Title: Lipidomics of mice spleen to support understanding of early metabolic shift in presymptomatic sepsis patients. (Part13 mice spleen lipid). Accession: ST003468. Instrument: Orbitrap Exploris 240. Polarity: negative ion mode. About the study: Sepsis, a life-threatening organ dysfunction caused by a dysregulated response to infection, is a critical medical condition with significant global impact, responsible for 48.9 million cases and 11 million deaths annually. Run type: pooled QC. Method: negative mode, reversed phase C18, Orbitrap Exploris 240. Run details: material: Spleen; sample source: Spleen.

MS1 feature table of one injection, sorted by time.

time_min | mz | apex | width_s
9.83 | 856.597 | 2.1e6 | 12
9.84 | 992.074 | 1.3e6 | 10
9.84 | 968.177 | 5.2e5 | 12
9.86 | 1038.121 | 9.3e5 | 10
9.86 | 1000.073 | 4.2e5 | 11
9.87 | 977.152 | 1.1e6 | 10
9.87 | 982.044 | 8.7e5 | 12
9.87 | 1056.043 | 8.2e5 | 12
9.87 | 988.046 | 7.1e5 | 10
9.87 | 987.046 | 5.8e5 | 10
9.87 | 898.578 | 3.8e5 | 14
9.88 | 963.119 | 1.6e6 | 10
9.88 | 1040.121 | 1.1e6 | 18
9.88 | 1058.042 | 9.3e5 | 12
9.88 | 1030.092 | 3.0e5 | 29
9.89 | 1037.120 | 9.7e5 | 11
9.89 | 1034.085 | 2.7e5 | 32
9.90 | 1028.160 | 1.5e6 | 11
9.90 | 880.607 | 1.2e6 | 11
9.90 | 1048.012 | 1.2e6 | 10
9.90 | 1046.013 | 8.9e5 | 10
9.90 | 986.045 | 8.5e5 | 12
9.90 | 1139.154 | 7.2e5 | 10
9.90 | 1037.981 | 2.9e5 | 9
9.90 | 816.555 | 2.8e5 | 8
9.91 | 966.110 | 8.3e5 | 14
9.91 | 690.508 | 5.0e5 | 10
9.91 | 1115.133 | 2.8e5 | 10
9.92 | 1033.090 | 2.9e5 | 30
9.94 | 1051.010 | 4.4e5 | 11
9.94 | 1088.148 | 4.2e5 | 6
9.95 | 967.108 | 6.3e5 | 13
9.95 | 1140.155 | 6.2e5 | 10
9.95 | 1061.137 | 3.3e5 | 9
9.95 | 1162.054 | 2.9e5 | 9
9.96 | 1063.136 | 4.2e5 | 9
9.97 | 968.102 | 6.8e5 | 9
9.97 | 947.178 | 5.0e5 | 16
9.97 | 976.132 | 3.4e5 | 10
9.99 | 958.070 | 3.7e5 | 9
9.99 | 736.528 | 3.1e5 | 13
9.99 | 215.868 | 3.1e5 | 43
10.01 | 793.554 | 4.9e5 | 22
10.01 | 221.842 | 4.4e5 | 31
10.02 | 207.837 | 4.0e5 | 20
10.03 | 205.840 | 3.7e5 | 22
10.04 | 219.845 | 6.9e5 | 32
10.08 | 1021.183 | 2.4e6 | 11
10.08 | 1097.198 | 1.5e6 | 9
10.09 | 1019.182 | 1.8e6 | 9
10.09 | 1053.167 | 1.0e6 | 15
10.10 | 748.528 | 9.0e5 | 12
10.10 | 1046.200 | 7.1e5 | 10
10.11 | 943.185 | 3.8e5 | 10
10.11 | 1057.166 | 2.9e5 | 13
10.12 | 743.139 | 2.1e6 | 14
10.12 | 983.205 | 2.0e6 | 16
10.14 | 945.183 | 3.8e5 | 12
10.15 | 1102.087 | 2.9e6 | 7
10.15 | 1036.117 | 2.9e6 | 3
10.15 | 1072.094 | 2.8e6 | 12
10.15 | 1100.088 | 2.5e6 | 7
10.15 | 1138.063 | 1.3e6 | 10
10.15 | 1006.120 | 1.2e6 | 3
10.15 | 1092.058 | 1.1e6 | 11
10.15 | 1111.124 | 1.1e6 | 3
10.15 | 1136.065 | 9.6e5 | 10
10.15 | 249.978 | 9.5e5 | 3
10.15 | 1110.123 | 9.0e5 | 3
10.15 | 1091.061 | 7.5e5 | 10
10.15 | 1090.058 | 6.8e5 | 12
10.15 | 1066.086 | 5.7e5 | 3
10.15 | 239.949 | 3.5e5 | 3
10.15 | 1088.124 | 3.4e5 | 12
10.15 | 766.539 | 2.9e5 | 10
10.15 | 1050.145 | 2.9e5 | 3
10.16 | 595.101 | 1.8e6 | 10
10.16 | 1011.151 | 3.1e5 | 10
10.17 | 1003.170 | 1.2e6 | 10
10.17 | 1002.172 | 9.7e5 | 10
10.17 | 806.104 | 9.3e5 | 10
10.17 | 817.157 | 7.4e5 | 10
10.17 | 818.158 | 6.3e5 | 10
10.17 | 1028.535 | 3.0e5 | 13
10.19 | 1030.188 | 8.9e5 | 6
10.19 | 1079.189 | 8.8e5 | 8
10.19 | 1011.202 | 7.5e5 | 9
10.19 | 1128.035 | 5.3e5 | 12
10.19 | 724.528 | 4.2e5 | 12
10.19 | 727.107 | 3.8e5 | 10
10.19 | 1130.167 | 3.6e5 | 10
10.19 | 833.600 | 3.2e5 | 12
10.19 | 909.207 | 2.7e5 | 9
10.21 | 1007.166 | 2.3e6 | 10
10.21 | 898.578 | 9.9e5 | 12
10.21 | 1001.172 | 9.8e5 | 10
10.21 | 1127.167 | 6.1e5 | 10
10.21 | 960.549 | 5.2e5 | 11
10.21 | 921.150 | 4.8e5 | 9
10.22 | 1126.035 | 3.4e5 | 10
10.22 | 820.562 | 3.0e5 | 12
10.22 | 1096.053 | 2.8e5 | 12
10.23 | 966.565 | 3.0e5 | 10
10.25 | 716.523 | 2.2e6 | 16
10.26 | 856.606 | 8.0e5 | 18
10.29 | 1139.154 | 6.0e5 | 10
10.29 | 1153.030 | 2.7e5 | 9
10.31 | 953.121 | 1.7e6 | 16
10.31 | 1208.059 | 7.0e5 | 8
10.31 | 1063.136 | 6.1e5 | 10
10.31 | 1088.160 | 6.0e5 | 5
10.31 | 1206.061 | 5.6e5 | 8
10.32 | 1198.029 | 1.1e6 | 8
10.32 | 935.111 | 7.3e5 | 12
10.32 | 1187.135 | 5.8e5 | 9
10.32 | 1061.137 | 5.1e5 | 9
10.33 | 1196.031 | 7.3e5 | 8
10.33 | 1188.000 | 3.8e5 | 7
10.36 | 936.111 | 1.2e6 | 8
10.36 | 928.080 | 1.1e6 | 5
10.36 | 918.052 | 3.2e5 | 5
10.37 | 917.186 | 1.2e6 | 5
10.37 | 1006.123 | 1.0e6 | 5
10.37 | 926.081 | 9.9e5 | 5
10.37 | 977.168 | 5.1e5 | 5
10.37 | 988.044 | 4.2e5 | 4
10.37 | 924.078 | 3.8e5 | 5
10.37 | 986.045 | 3.6e5 | 4
10.38 | 996.089 | 8.5e5 | 5
10.38 | 903.152 | 4.4e5 | 5
10.39 | 304.914 | 9.0e5 | 206
10.39 | 440.889 | 3.1e5 | 20
10.43 | 736.528 | 8.7e5 | 9
10.43 | 945.182 | 5.5e5 | 8
10.43 | 943.183 | 4.9e5 | 7
10.43 | 997.078 | 4.7e5 | 5
10.43 | 971.202 | 4.3e5 | 5
10.43 | 731.104 | 3.9e5 | 8
10.43 | 1074.159 | 2.8e5 | 6
10.44 | 1012.201 | 1.2e6 | 8
10.44 | 789.144 | 8.8e5 | 11
10.44 | 1142.085 | 7.2e5 | 29
10.44 | 822.154 | 6.3e5 | 8
10.44 | 995.076 | 5.7e5 | 8
10.44 | 1140.086 | 3.7e5 | 6
10.45 | 727.107 | 2.8e6 | 10
10.45 | 461.116 | 2.5e6 | 10
10.45 | 791.143 | 5.9e5 | 10
10.45 | 1072.161 | 4.7e5 | 17
10.45 | 1101.214 | 4.3e5 | 8
10.45 | 1145.198 | 3.1e5 | 16
10.45 | 359.084 | 2.9e5 | 6
10.45 | 818.570 | 2.8e5 | 5
10.46 | 507.121 | 1.2e6 | 9
10.46 | 890.197 | 9.5e5 | 8
10.46 | 1091.122 | 3.7e5 | 6
10.46 | 1129.115 | 3.6e5 | 7
10.46 | 1121.135 | 3.3e5 | 8
10.46 | 1102.115 | 2.8e5 | 6
10.47 | 1013.200 | 1.1e6 | 10
10.47 | 889.197 | 1.0e6 | 8
10.47 | 1131.123 | 3.6e5 | 18
10.47 | 1031.148 | 2.8e5 | 12
10.48 | 821.154 | 1.7e6 | 10
10.48 | 462.116 | 1.1e6 | 10
10.48 | 463.113 | 6.8e5 | 9
10.48 | 241.063 | 5.7e5 | 12
10.48 | 1140.232 | 4.5e5 | 6
10.48 | 297.153 | 2.9e5 | 8
10.49 | 891.195 | 7.6e5 | 10
10.49 | 203.074 | 6.4e5 | 12
10.49 | 790.145 | 6.4e5 | 10
10.49 | 671.099 | 6.0e5 | 11
10.49 | 1080.172 | 5.9e5 | 11
10.49 | 1145.086 | 5.8e5 | 30
10.49 | 391.091 | 4.8e5 | 9
10.49 | 201.071 | 4.2e5 | 11
10.49 | 749.134 | 3.6e5 | 12
10.49 | 387.114 | 3.6e5 | 12
10.49 | 227.495 | 3.6e5 | 10
10.49 | 1147.199 | 3.5e5 | 3
10.49 | 1006.242 | 3.0e5 | 8
10.50 | 1026.366 | 1.4e6 | 4
10.50 | 1034.245 | 9.1e5 | 8
10.50 | 1026.438 | 7.4e5 | 4
10.50 | 1132.129 | 4.3e5 | 12
10.50 | 1058.236 | 3.2e5 | 8
10.50 | 913.204 | 3.2e5 | 8
10.51 | 834.526 | 2.7e6 | 11
10.51 | 1099.214 | 2.6e6 | 25
10.51 | 897.500 | 8.1e5 | 10
10.51 | 1071.153 | 6.3e5 | 17
10.51 | 1044.175 | 5.8e5 | 10
10.51 | 1029.391 | 5.2e5 | 5
10.51 | 1032.470 | 4.6e5 | 12
10.51 | 1236.144 | 3.9e5 | 6
10.51 | 1086.248 | 3.8e5 | 11
10.51 | 256.809 | 3.6e5 | 7
10.52 | 1164.122 | 7.6e5 | 18
10.52 | 1026.069 | 6.3e5 | 5
